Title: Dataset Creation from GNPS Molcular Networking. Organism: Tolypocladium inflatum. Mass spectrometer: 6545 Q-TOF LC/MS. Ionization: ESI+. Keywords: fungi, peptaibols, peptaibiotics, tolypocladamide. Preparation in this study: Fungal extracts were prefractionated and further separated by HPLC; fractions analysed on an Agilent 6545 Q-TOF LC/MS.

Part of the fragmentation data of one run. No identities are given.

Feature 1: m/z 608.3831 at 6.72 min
mz           Relative
96.0877      933
133.0826     719
134.0881     408
158.0605     518
241.1978     1000
241.2495     39
283.2756     510
309.1084     624
408.1035     328
463.2222     251
493.1322     300
495.1186     484
591.2584     330

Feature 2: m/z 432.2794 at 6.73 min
mz           Relative
89.0592      1000
134.0902     49
150.0908     551
181.0824     144
314.2123     43
321.1412     283
330.1267     56
354.0873     119
371.1711     141
391.1891     218
415.2530     83
418.2256     414
420.9730     17

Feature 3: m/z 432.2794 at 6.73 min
mz           Relative
91.2951      176
147.0814     1000
147.1431     27
147.3478     142
244.8685     234

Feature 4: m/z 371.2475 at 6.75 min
mz           Relative
115.0546     45
122.0321     63
158.0671     55
158.0973     1000
159.1002     334
160.1060     91
182.0964     78
183.1018     112
188.8596     105
220.8296     52
234.8501     61
267.1079     41
311.1581     62
325.1707     49
326.1767     224
338.1694     47
339.1857     65
341.2032     39

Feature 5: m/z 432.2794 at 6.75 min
mz           Relative
84.9117      339
101.0607     1000
101.0839     47
111.0450     286
211.0450     98

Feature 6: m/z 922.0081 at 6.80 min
mz           Relative
565.9570     36
752.7073     35
789.9858     181
904.9496     53
922.0090     1000

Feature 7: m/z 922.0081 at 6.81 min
mz           Relative
177.9846     283
277.9205     204
296.8943     204
321.9262     118
344.9353     70
484.1046     125
507.2796     108
545.9752     102
565.9661     143
586.4932     59
657.9667     175
677.9758     51
678.9579     74
789.9354     52
789.9850     200
790.9847     409
791.2062     33
922.0089     1000

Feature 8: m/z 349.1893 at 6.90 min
mz           Relative
95.0503      836
95.0725      69
108.0883     1000
161.1292     155
165.0889     97
175.1104     352
177.1647     768
181.0853     625
185.0960     184
205.1214     154
209.1172     171
236.9372     103
241.1911     998
257.1566     47
287.1997     515
306.1816     190
331.1985     173

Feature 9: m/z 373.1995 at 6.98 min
mz           Relative
57.0710      1000
70.0665      136
125.0707     188
136.0374     161
187.0727     135
187.1122     374
194.9200     175
209.1271     121
218.1277     294
219.1130     79
227.1063     36
244.1463     45
253.1218     111
263.1872     38
274.1889     135
275.1545     49
292.2019     79
302.1884     181

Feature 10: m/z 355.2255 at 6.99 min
mz           Relative
55.0555      583
98.9849      1000
99.0053      34
117.0710     113
141.0692     641
153.0680     889
154.0775     328
155.0869     389
158.0737     355
168.0926     111
179.0842     101
206.1083     272
218.8702     477
248.7805     450
248.7996     102

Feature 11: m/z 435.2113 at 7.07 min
mz           Relative
90.9764      453
219.9361     352
232.1505     797
235.1298     558
235.1470     124
294.1492     144
311.1954     1000
352.8291     337
359.0511     224
364.1400     361
397.1263     549
419.2707     543

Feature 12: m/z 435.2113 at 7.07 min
mz           Relative
147.0782     1000
263.1481     650
265.0838     430
303.1253     526
397.1651     96

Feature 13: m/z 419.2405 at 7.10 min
mz           Relative
83.0504      1000
83.0723      47
95.0861      267
124.0807     523
331.1548     341
340.2662     421
355.0997     421
373.1684     283
392.2985     69
419.2425     897

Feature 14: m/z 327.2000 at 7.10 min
mz           Relative
83.0844      372
89.0619      699
98.9845      90
133.0834     1000
155.0683     177
157.1045     180
200.1597     68
211.1474     432
239.1759     303
249.1620     188
282.8628     258
283.1660     175
283.2059     670
286.1858     398
299.1265     465
299.1656     942
300.1662     276
313.1833     101

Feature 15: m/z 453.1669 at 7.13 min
mz           Relative
89.0611      253
123.0657     412
239.1447     227
317.1685     159
397.2042     212
453.1722     1000

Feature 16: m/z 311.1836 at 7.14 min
mz           Relative
73.0268      325
102.0898     130
109.1010     121
157.0998     232
159.0793     224
159.1192     663
199.1103     225
209.1349     125
211.1475     142
212.1530     107
222.8564     174
236.1548     211
241.1936     212
251.1458     262
251.1857     114
269.1569     210
275.1997     101
311.1826     1000

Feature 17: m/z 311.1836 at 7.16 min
mz           Relative
72.0815      748
99.0813      342
100.1134     301
159.1142     679
162.1366     160
178.0958     299
197.0836     609
198.1456     373
212.1524     196
223.1492     158
224.1540     309
256.1192     225
265.1928     164
267.2106     688
267.9227     593
280.1046     187
296.3074     343
311.1847     1000

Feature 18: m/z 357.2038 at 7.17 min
mz           Relative
103.0400     196
119.0876     44
165.1259     97
193.0870     89
212.1180     26
220.9329     21
258.1570     68
259.1022     80
268.2694     32
291.0899     85
309.1920     33
310.8036     23
313.2143     53
317.2107     28
339.1950     75
339.9373     26
341.2076     213
357.2062     1000

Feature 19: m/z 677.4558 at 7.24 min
mz           Relative
73.0274      34
132.0813     48
141.0522     78
174.1282     1000
175.1313     236
175.1576     12
175.7835     18
176.1312     61
277.1919     26
331.2139     28
347.2474     207
348.2506     77
399.1619     18
399.2027     12
408.1674     26
504.3399     30
519.0709     24
535.3171     21

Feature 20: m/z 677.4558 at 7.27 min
mz           Relative
105.0347     13
174.1280     1000
175.1307     202
176.1344     134
177.1174     27
280.1635     56
281.1520     34
347.2479     269
348.2512     128
365.2782     105
462.3069     44
504.4360     92
505.3423     65
507.3434     49
657.2255     100
677.4529     117

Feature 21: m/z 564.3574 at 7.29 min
mz           Relative
89.0613      1000
103.0407     164
107.0870     276
144.0749     202
194.1049     107
365.1130     277
377.1770     161
377.2233     47
501.9595     296

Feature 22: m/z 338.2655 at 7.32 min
mz           Relative
151.1470     47
199.1519     89
240.1446     121
259.1495     112
275.1988     46
279.1002     147
293.1889     88
298.0644     77
301.7769     24
309.2771     146
313.2160     71
320.8911     64
331.2142     68
338.2639     1000

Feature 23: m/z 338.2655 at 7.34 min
mz           Relative
133.0863     281
196.1718     120
277.2020     98
277.2248     13
281.7985     149
291.8386     222
297.1995     176
313.2178     171
338.2656     1000

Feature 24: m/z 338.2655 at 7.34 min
mz           Relative
84.9587      962
100.1123     827
158.0688     238
167.9254     203
195.1125     40
219.0136     303
236.1437     338
277.1414     63
280.1512     553
318.2019     1000

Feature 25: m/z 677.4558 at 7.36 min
mz           Relative
133.0874     224
174.1270     1000
175.1306     75
324.1691     61
325.1800     76
347.2480     17
348.2502     102
350.2588     147
371.2532     17
505.3408     27
599.0776     33
677.4490     95

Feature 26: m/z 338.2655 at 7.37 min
mz           Relative
57.0710      1000
91.0570      615
124.0848     854
129.0724     199
155.0822     419
155.1082     20
221.1349     318
222.1367     621
223.1490     236
237.1263     640

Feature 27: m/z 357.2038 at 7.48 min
mz           Relative
88.0740      88
100.1113     77
135.0821     172
142.0773     86
167.0699     85
185.0976     80
271.2768     55
277.1925     113
293.1938     25
311.2045     23
313.2099     30
339.1970     563
339.8578     10
340.2041     233
357.2068     1000

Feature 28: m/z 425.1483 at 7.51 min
mz           Relative
57.0697      127
80.9479      218
105.0666     175
147.1159     172
220.9348     320
271.1233     432
281.1351     155
325.2173     314
340.8647     411
342.1673     198
388.7960     202
425.1527     1000

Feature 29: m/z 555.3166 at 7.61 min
mz           Relative
58.9603      22
98.0707      48
112.0865     27
141.1142     1000
142.1166     201
166.0906     15
245.1357     10
280.1220     17
345.2090     22
350.8949     11
413.1959     13
438.2242     25
456.2379     148
457.2439     62
458.2405     23
469.2460     20

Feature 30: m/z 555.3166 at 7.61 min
mz           Relative
59.0493      42
69.0322      12
85.0765      48
98.0731      158
112.0881     94
119.0869     257
120.0871     15
133.0657     73
135.0790     71
141.1147     1000
142.1162     53
144.0768     47
146.0940     24
188.0964     24
279.1231     58
355.1910     10

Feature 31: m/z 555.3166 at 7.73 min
mz           Relative
58.0659      22
136.0810     33
141.1129     1000
142.1132     32
199.1242     37
209.1187     32
222.1566     78
281.1458     102
293.1333     19
322.1254     19
323.1494     12
456.2348     120
468.2422     75
473.1946     11

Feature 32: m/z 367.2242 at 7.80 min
mz           Relative
85.0989      90
264.2137     28
283.1299     58
293.1164     59
310.1768     55
311.1438     39
331.8334     9
350.8324     192
351.1387     63
353.2073     55
367.2245     1000

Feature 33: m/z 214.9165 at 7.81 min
mz           Relative
71.0492      349
84.9585      562
102.9114     314
118.1214     697
140.9166     1000
143.0765     380
167.0861     268
199.9266     238

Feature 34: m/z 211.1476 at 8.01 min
mz           Relative
67.9335      179
126.0465     368
128.0628     169
140.0584     96
152.0609     1000
153.0701     236
165.0657     143
178.0768     298
179.0879     313

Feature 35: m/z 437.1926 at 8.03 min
mz           Relative
57.0728      28
186.1280     149
303.1192     58
337.1485     79
337.1997     65
437.1964     1000

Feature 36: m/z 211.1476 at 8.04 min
mz           Relative
84.9608      204
96.9281      136
129.0685     86
140.9166     858
142.0789     325
142.1269     10
170.9286     139
172.0858     83
181.1004     260
181.2314     63
195.1175     57
211.1484     1000

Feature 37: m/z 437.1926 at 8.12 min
mz           Relative
59.0498      1000
70.0639      521
118.9285     388
199.1092     567
202.0955     497
225.1039     335
261.1135     318
262.9869     367
265.1744     794
266.2838     976
303.1238     305
303.6992     221
304.1232     365
315.0856     180
325.1141     588
333.0946     107
437.1924     780

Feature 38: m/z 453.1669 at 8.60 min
mz           Relative
80.0568      410
88.0412      1000
101.1156     233
103.0394     1000
128.0680     464
129.0527     253
163.0412     386
210.1484     145
265.0681     667
265.1029     20
390.1671     76

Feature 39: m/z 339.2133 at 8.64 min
mz           Relative
169.0813     139
172.1214     231
188.1161     1000
213.1266     305
221.1286     135
223.1121     845
226.1091     40
275.1402     484
279.2148     715
282.1426     185

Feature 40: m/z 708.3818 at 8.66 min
mz           Relative
85.0998      844
99.1188      374
225.0065     763
273.2407     496
311.8614     275
313.0568     940
347.2476     403
357.0859     543
371.2247     1000
405.3206     356
511.3828     884
513.3539     189
625.8504     197
633.0018     217
665.1968     475
691.3442     481
692.3677     196
708.3727     438

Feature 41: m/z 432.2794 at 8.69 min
mz           Relative
74.9728      675
83.0487      219
89.0598      1000
111.0773     138
115.0726     116
187.1147     88
309.1618     172
341.1487     670
353.1500     402
371.1563     114

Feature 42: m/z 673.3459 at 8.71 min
mz           Relative
58.9603      58
59.0488      107
187.1105     69
187.1909     14
188.1049     45
199.1471     163
265.1942     93
359.1594     1000
359.2623     26
359.6512     15
360.1560     190
361.1620     21

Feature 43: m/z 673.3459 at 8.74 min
mz           Relative
133.0825     44
172.9427     23
339.2191     27
359.1592     1000
360.1602     147
361.1693     131
369.1639     20
441.9927     19
493.9150     46
594.3923     63
673.3435     79

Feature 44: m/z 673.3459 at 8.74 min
mz           Relative
159.0790     121
174.1256     112
296.2959     83
327.1996     25
336.1017     83
359.1587     1000
360.1652     296
360.2910     18
361.1646     111
363.1795     38
409.1141     32
429.2451     95
487.1957     61
513.3725     34
541.0731     33
557.6967     15
673.3372     54

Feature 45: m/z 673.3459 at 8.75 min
mz           Relative
223.8759     132
312.1334     301
357.1783     487
359.1571     1000
445.3127     103
609.0430     304

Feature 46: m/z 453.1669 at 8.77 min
mz           Relative
107.0836     817
134.0570     1000
175.1470     475
273.1899     76
327.1023     276
350.0800     176
409.1642     638
413.1430     960
436.1477     890
453.1648     914

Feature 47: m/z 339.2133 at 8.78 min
mz           Relative
90.0630      111
98.0657      65
100.1095     348
140.1073     95
214.1057     254
239.1012     84
260.0853     130
274.8927     43
281.1544     82
296.2898     186
325.1468     44
339.2138     1000

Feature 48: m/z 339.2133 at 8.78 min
mz           Relative
73.0814      18
74.0965      1000
100.1098     170
121.0735     305
145.1023     388
155.9561     356
173.0930     241
207.1053     224
235.1451     335
250.1704     212
295.2041     103

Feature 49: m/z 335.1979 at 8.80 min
mz           Relative
69.0333      1000
86.0981      106
95.0857      442
144.0914     965
162.0910     665
205.1002     337
239.9536     45

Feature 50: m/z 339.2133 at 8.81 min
mz           Relative
121.0997     225
123.1142     306
145.0997     289
146.1185     249
155.1422     211
185.1301     152
200.1119     238
203.9032     319
204.1710     96
230.1171     104
263.1356     162
279.1729     151
322.1887     89
323.1948     245
339.2128     1000

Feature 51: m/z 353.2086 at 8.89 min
mz           Relative
89.0642      176
121.0984     295
135.0924     127
140.0717     531
149.1314     508
156.8909     441
161.0425     948
296.2604     234
300.8478     65
305.0818     124
309.0700     430
325.2902     141
335.2084     1000
336.2045     295
336.6755     118
337.1413     368

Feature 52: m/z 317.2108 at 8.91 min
mz           Relative
105.0679     161
119.0816     144
124.0797     258
135.1136     158
141.1234     167
149.0597     208
151.1110     209
153.0899     186
163.1088     192
169.0851     181
183.1158     214
227.0517     185
243.2053     434
253.1934     318
271.2033     1000
272.2048     285
299.2166     155
317.2079     629

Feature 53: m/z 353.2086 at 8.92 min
mz           Relative
56.9632      370
58.0638      403
67.0520      242
80.9993      538
117.0683     167
121.0305     439
144.0903     186
154.9322     442
154.9498     56
192.8308     204
194.8736     1000
195.0961     55
197.1301     113
231.0429     465
253.1191     549
269.0820     732
294.1980     270

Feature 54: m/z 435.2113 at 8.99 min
mz           Relative
115.0739     59
146.9803     137
176.0720     12
179.1247     33
203.0421     25
218.9218     20
259.2043     21
321.1413     1000
322.1448     179
323.1407     20
421.3205     25
435.2073     40

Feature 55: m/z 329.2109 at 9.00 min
mz           Relative
107.0841     125
109.0975     59
118.0190     69
146.0961     64
159.0785     42
171.0781     68
187.1439     65
194.8622     39
201.1253     731
202.1288     80
204.1407     53
241.1584     136
242.1605     42
269.1504     77
285.1794     85
287.1920     53
310.7807     55
329.2081     1000

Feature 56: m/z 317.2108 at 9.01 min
mz           Relative
69.0680      258
113.0932     415
115.0750     241
121.0629     220
125.0947     133
147.0801     174
149.0934     141
157.0974     297
189.1203     205
210.1158     293
215.1160     304
217.1594     229
253.1911     488
271.2001     386
279.8391     163
300.2017     399
301.2124     194
317.2076     1000

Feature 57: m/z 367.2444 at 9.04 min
mz           Relative
103.0401     213
103.0611     14
131.0854     161
213.0720     79
236.8596     95
248.0804     88
255.8544     66
275.1656     120
283.1562     100
307.1918     43
328.1875     176
348.1476     189
367.2453     1000

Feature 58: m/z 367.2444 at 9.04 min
mz           Relative
105.0010     1000
115.0575     188
187.1173     45
291.1060     382

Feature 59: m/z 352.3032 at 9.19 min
mz           Relative
57.0717      261
85.0664      257
89.0595      1000
90.0628      683
104.0715     249
124.9905     159
127.0738     151
133.0854     863
195.1221     406
202.8968     56
218.9533     144
240.9578     83
269.0652     82
275.2355     366
312.0747     88
321.1855     604
328.2372     139
337.1740     103

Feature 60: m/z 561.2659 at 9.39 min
mz           Relative
89.0572      171
133.0831     217
227.1424     91
307.2428     62
349.1505     43
482.2610     177
495.0118     214
521.2322     71
547.3295     63
561.2666     1000
